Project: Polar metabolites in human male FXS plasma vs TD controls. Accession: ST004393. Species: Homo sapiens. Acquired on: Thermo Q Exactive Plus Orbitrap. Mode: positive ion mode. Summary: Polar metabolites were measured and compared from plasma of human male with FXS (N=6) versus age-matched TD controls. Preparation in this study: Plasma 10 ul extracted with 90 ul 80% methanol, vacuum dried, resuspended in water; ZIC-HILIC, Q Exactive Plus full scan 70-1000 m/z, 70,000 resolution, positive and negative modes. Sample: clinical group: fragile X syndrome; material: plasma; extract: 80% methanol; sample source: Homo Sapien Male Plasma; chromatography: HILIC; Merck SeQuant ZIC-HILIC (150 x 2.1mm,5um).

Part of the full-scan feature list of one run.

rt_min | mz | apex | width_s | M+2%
5.41 | 141.102 | 7.9e5 | 49 | -
5.46 | 76.076 | 7.3e6 | 7 | -
5.46 | 113.107 | 2.7e6 | 21 | -
5.46 | 202.118 | 1.3e6 | 19 | -
5.49 | 123.055 | 2.6e6 | 6 | -
5.49 | 130.086 | 2.1e6 | 6 | -
5.49 | 114.066 | 1.4e6 | 14 | -
5.49 | 151.144 | 8.0e5 | 10 | -
5.49 | 126.103 | 7.2e5 | 7 | -
5.49 | 106.086 | 6.3e5 | 6 | -
5.51 | 85.029 | 1.0e6 | 7 | -
5.53 | 105.102 | 5.4e6 | 16 | -
5.53 | 186.112 | 4.3e6 | 16 | -
5.56 | 204.123 | 1.0e8 | 16 | 1
5.56 | 76.076 | 7.3e6 | 17 | -
5.56 | 84.081 | 1.3e6 | 6 | -
5.58 | 239.106 | 1.0e6 | 17 | -
5.61 | 130.086 | 3.7e6 | 13 | -
5.61 | 106.086 | 1.6e6 | 13 | -
5.61 | 162.112 | 7.8e5 | 23 | -
5.63 | 86.097 | 9.8e6 | 26 | -
5.63 | 124.087 | 2.9e6 | 20 | -
5.63 | 118.081 | 1.8e6 | 14 | -
5.63 | 84.081 | 1.2e6 | 14 | -
5.63 | 139.119 | 9.6e5 | 17 | -
5.63 | 118.080 | 6.9e5 | 13 | -
5.63 | 92.111 | 6.6e5 | 14 | -
5.65 | 193.155 | 1.4e6 | 13 | -
5.65 | 118.101 | 6.1e5 | 9 | -
5.68 | 118.092 | 1.4e6 | 14 | -
5.68 | 118.127 | 7.3e5 | 9 | -
5.68 | 118.074 | 7.2e5 | 9 | -
5.68 | 118.096 | 5.5e5 | 13 | -
5.70 | 119.090 | 2.7e7 | 14 | 1
5.70 | 74.097 | 5.2e6 | 7 | -
5.72 | 118.086 | 5.0e8 | 14 | -
5.72 | 150.058 | 4.8e6 | 10 | -
5.72 | 257.147 | 2.2e6 | 9 | -
5.72 | 164.092 | 8.2e5 | 21 | -
5.75 | 156.042 | 3.4e6 | 20 | 8
5.75 | 235.165 | 1.7e6 | 10 | -
5.75 | 273.121 | 1.6e6 | 11 | -
5.75 | 140.118 | 1.3e6 | 27 | -
5.75 | 140.068 | 9.2e5 | 16 | -
5.75 | 104.053 | 7.0e5 | 14 | -
5.77 | 133.032 | 2.1e6 | 16 | -
5.77 | 126.103 | 8.6e5 | 19 | -
5.77 | 118.073 | 7.2e5 | 11 | -
5.80 | 188.070 | 1.9e7 | 17 | -
5.80 | 156.072 | 1.1e6 | 14 | -
5.80 | 87.092 | 1.1e6 | 59 | -
5.80 | 127.087 | 9.9e5 | 34 | -
5.80 | 146.060 | 9.4e5 | 17 | -
5.80 | 118.128 | 6.1e5 | 14 | -
5.80 | 159.092 | 6.1e5 | 16 | -
5.80 | 159.113 | 5.8e5 | 61 | -
5.80 | 249.061 | 5.5e5 | 20 | -
5.82 | 205.097 | 1.2e7 | 16 | -
5.82 | 150.058 | 4.6e6 | 11 | 5
5.82 | 118.100 | 6.7e5 | 19 | -
5.84 | 88.076 | 7.5e6 | 60 | -
5.89 | 130.159 | 3.8e6 | 21 | -
5.89 | 138.102 | 2.0e6 | 34 | -
5.89 | 104.118 | 1.8e6 | 64 | -
5.91 | 188.128 | 6.6e5 | 29 | -
5.96 | 139.050 | 6.7e6 | 14 | -
5.96 | 147.113 | 8.0e5 | 30 | -
5.99 | 138.055 | 1.4e6 | 14 | 35
6.01 | 74.097 | 8.9e6 | 20 | -
6.01 | 114.066 | 8.8e6 | 6 | -
6.01 | 88.076 | 8.5e6 | 10 | -
6.01 | 171.113 | 3.7e6 | 282 | -
6.01 | 124.087 | 3.4e6 | 19 | -
6.01 | 123.055 | 3.0e6 | 23 | -
6.01 | 144.982 | 2.5e6 | 6 | -
6.01 | 146.980 | 1.2e6 | 6 | -
6.01 | 90.092 | 1.1e6 | 53 | -
6.01 | 100.112 | 1.0e6 | 44 | -
6.01 | 276.196 | 8.9e5 | 57 | -
6.01 | 112.087 | 7.4e5 | 80 | -
6.01 | 155.154 | 6.9e5 | 6 | -
6.01 | 166.086 | 6.9e5 | 14 | -
6.01 | 73.077 | 6.3e5 | 20 | -
6.01 | 222.116 | 5.8e5 | 9 | -
6.03 | 119.016 | 5.6e5 | 16 | -
6.13 | 157.061 | 1.9e6 | 14 | -
6.15 | 122.081 | 1.1e7 | 54 | -
6.15 | 136.062 | 6.8e6 | 84 | -
6.15 | 140.118 | 1.6e6 | 20 | -
6.15 | 87.092 | 1.5e6 | 44 | -
6.15 | 126.103 | 1.2e6 | 21 | -
6.15 | 282.119 | 1.2e6 | 17 | -
6.15 | 141.102 | 1.1e6 | 116 | -
6.15 | 129.102 | 1.1e6 | 90 | -
6.15 | 120.066 | 1.0e6 | 16 | -
6.18 | 127.087 | 1.2e6 | 20 | -
6.22 | 123.055 | 2.9e6 | 9 | -
6.22 | 115.123 | 9.7e5 | 76 | -
6.25 | 131.118 | 1.6e6 | 339 | -
6.25 | 130.159 | 1.2e6 | 11 | -
